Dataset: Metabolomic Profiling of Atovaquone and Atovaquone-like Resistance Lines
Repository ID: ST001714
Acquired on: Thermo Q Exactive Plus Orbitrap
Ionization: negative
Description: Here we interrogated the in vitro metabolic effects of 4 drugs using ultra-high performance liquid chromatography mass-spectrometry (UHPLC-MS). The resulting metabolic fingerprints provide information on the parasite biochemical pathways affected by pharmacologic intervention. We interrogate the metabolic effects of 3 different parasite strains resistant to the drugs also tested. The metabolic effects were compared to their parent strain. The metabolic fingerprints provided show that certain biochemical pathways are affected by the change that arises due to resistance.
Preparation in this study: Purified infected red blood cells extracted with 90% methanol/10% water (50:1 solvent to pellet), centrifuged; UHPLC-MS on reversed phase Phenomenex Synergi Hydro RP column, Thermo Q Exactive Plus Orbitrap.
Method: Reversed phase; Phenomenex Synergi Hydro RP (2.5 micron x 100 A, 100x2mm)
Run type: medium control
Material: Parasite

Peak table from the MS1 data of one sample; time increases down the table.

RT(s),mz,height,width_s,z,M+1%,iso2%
77,786.076,1.2e5,6,-,-,-
77,369.198,1.2e5,5,-,-,-
77,451.201,1.2e5,3,-,-,-
77,671.014,1.1e5,6,-,-,-
77,451.079,1.1e5,4,-,-,-
77,424.069,9.8e4,4,-,-,-
77,642.992,9.7e4,5,-,-,-
77,327.140,9.4e4,9,-,-,-
77,298.031,9.3e4,5,-,-,-
77,258.070,9.2e4,6,-,-,-
77,751.171,9.2e4,6,-,-,-
77,753.017,9.0e4,5,-,-,-
77,176.044,8.7e4,3,-,-,-
77,478.150,8.6e4,3,-,-,-
77,713.067,8.5e4,3,-,-,-
77,241.092,8.4e4,6,-,-,-
77,495.099,8.3e4,4,-,-,-
77,467.057,8.2e4,6,-,-,-
78,458.063,4.5e5,6,1,11,17
78,272.086,4.4e5,8,1,10,-
78,541.061,3.8e5,6,1,19,-
78,540.066,3.3e5,6,-,-,-
78,341.155,3.1e5,7,-,-,-
78,325.125,3.1e5,7,1,12,-
78,128.035,2.7e5,3,-,-,-
78,298.114,2.4e5,7,-,-,-
78,238.031,1.8e5,7,-,-,-
78,300.129,1.2e5,6,-,-,-
78,380.034,1.2e5,6,-,-,-
78,533.082,1.1e5,5,-,-,-
78,549.060,1.1e5,5,-,-,-
78,462.037,1.1e5,6,-,-,-
78,322.113,1.0e5,7,-,-,-
78,326.144,9.6e4,6,-,-,-
78,376.060,6.1e5,7,1,13,19
78,141.034,4.5e5,5,-,-,-
78,259.091,3.3e5,6,-,-,-
78,114.020,1.8e5,10,-,-,-
78,325.042,1.4e5,8,-,-,-
78,156.078,1.4e5,6,-,-,-
